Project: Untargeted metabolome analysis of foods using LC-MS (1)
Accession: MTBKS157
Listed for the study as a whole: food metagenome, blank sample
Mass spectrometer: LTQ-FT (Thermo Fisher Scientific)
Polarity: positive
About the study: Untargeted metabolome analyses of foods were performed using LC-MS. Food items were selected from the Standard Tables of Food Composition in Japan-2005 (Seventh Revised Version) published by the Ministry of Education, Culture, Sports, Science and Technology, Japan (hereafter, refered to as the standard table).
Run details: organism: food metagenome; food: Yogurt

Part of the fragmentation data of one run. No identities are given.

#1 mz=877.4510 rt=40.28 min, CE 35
M/Z | relative abundance
730.357 | 100
712.357 | 99
613.255 | 25
694.274 | 24
713.401 | 21
731.402 | 18
631.301 | 18
595.269 | 12
859.430 | 12
677.378 | 10
695.262 | 8
702.470 | 6
463.206 | 5
614.300 | 5
498.275 | 5
516.260 | 5
684.283 | 5
576.338 | 4

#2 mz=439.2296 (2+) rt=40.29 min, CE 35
M/Z | relative abundance
730.383 | 100
516.322 | 43
430.246 | 42
712.425 | 37
463.216 | 27
415.269 | 24
362.270 | 21
631.259 | 18
148.074 | 12
498.281 | 10
677.426 | 10
397.190 | 10
247.138 | 8
421.286 | 6
613.268 | 6
694.398 | 6
576.359 | 5
431.016 | 4

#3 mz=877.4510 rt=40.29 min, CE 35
M/Z | relative abundance
731.438 | 100
713.402 | 93
714.416 | 38
732.454 | 38
695.290 | 30
712.529 | 28
730.508 | 27
614.303 | 24
632.326 | 19
860.453 | 16
696.281 | 11
678.369 | 11
596.281 | 11
613.271 | 10
861.568 | 9
615.333 | 8
694.263 | 7
633.284 | 7

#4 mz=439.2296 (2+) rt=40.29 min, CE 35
M/Z | relative abundance
730.340 | 100
430.395 | 59
516.237 | 40
712.364 | 37
463.186 | 33
362.144 | 27
415.086 | 26
731.451 | 25
631.285 | 21
147.973 | 15
713.485 | 10
498.203 | 9
397.175 | 9
576.317 | 7
421.403 | 7
517.348 | 6
247.131 | 6
677.326 | 6

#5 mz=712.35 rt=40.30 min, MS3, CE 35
M/Z | relative abundance
694.394 | 100
613.298 | 31
595.224 | 22
676.389 | 18
684.485 | 16
577.240 | 7
695.349 | 7
666.472 | 6
668.377 | 6
581.210 | 5
498.250 | 4
478.319 | 4
496.472 | 3
397.123 | 3
512.198 | 3
549.390 | 3
677.469 | 3
667.493 | 3

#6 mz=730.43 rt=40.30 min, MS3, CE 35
M/Z | relative abundance
712.474 | 100
694.284 | 22
613.261 | 9
595.290 | 4
516.462 | 3
514.411 | 3
702.426 | 3
676.495 | 3
498.226 | 3
684.391 | 2
478.180 | 2
579.192 | 2
397.074 | 2
496.287 | 2
629.168 | 2
597.447 | 2
581.383 | 2
685.503 | 2

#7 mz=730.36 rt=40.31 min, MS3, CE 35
M/Z | relative abundance
712.463 | 100
694.433 | 22
613.278 | 8
595.212 | 7
496.278 | 5
514.245 | 5
676.299 | 3
579.145 | 3
702.504 | 3
581.350 | 3
397.224 | 3
684.136 | 3
478.191 | 2
544.192 | 2
599.326 | 2
530.475 | 2
617.468 | 2
631.265 | 2

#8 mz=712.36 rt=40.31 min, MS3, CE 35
M/Z | relative abundance
694.384 | 100
613.225 | 32
595.225 | 20
676.343 | 15
684.253 | 14
577.220 | 9
666.481 | 6
578.286 | 5
498.225 | 4
512.168 | 4
581.365 | 4
677.333 | 3
667.307 | 3
668.455 | 3
397.357 | 3
379.161 | 3
695.259 | 3
579.409 | 2

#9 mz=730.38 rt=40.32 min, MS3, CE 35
M/Z | relative abundance
712.478 | 100
694.458 | 14
613.176 | 6
595.194 | 5
597.538 | 4
599.471 | 3
514.299 | 3
668.287 | 2
702.238 | 2
496.238 | 2
667.293 | 2
415.412 | 2
579.302 | 2
676.442 | 2
684.505 | 1
478.315 | 1
486.395 | 1
650.305 | 1

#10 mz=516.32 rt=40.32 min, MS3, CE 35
M/Z | relative abundance
498.224 | 100
480.196 | 37
488.327 | 10
462.263 | 5
470.180 | 5
385.343 | 3
316.218 | 3
498.965 | 3
284.095 | 3
367.312 | 2
302.334 | 2
415.340 | 2
378.740 | 2
240.130 | 1
298.422 | 1
351.689 | 1
473.771 | 1

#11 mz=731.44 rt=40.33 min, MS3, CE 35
M/Z | relative abundance
713.445 | 100
695.242 | 25
712.564 | 21
614.320 | 6
596.361 | 6
515.220 | 5
497.268 | 4
595.635 | 3
677.389 | 3
703.412 | 2
481.081 | 2
499.168 | 2
598.357 | 2
685.463 | 2
696.400 | 2
618.287 | 2
578.209 | 1
513.135 | 1

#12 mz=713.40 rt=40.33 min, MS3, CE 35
M/Z | relative abundance
695.245 | 100
614.401 | 22
596.225 | 16
677.490 | 13
685.337 | 10
595.229 | 7
613.475 | 7
578.324 | 6
667.485 | 6
678.506 | 4
676.793 | 4
380.199 | 4
513.391 | 3
582.360 | 3
562.811 | 3
398.357 | 3
577.484 | 3
600.426 | 3
